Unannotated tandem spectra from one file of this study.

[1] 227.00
69.0000  100
147.0000  39
119.0000  17
177.0000  16
94.0000  14
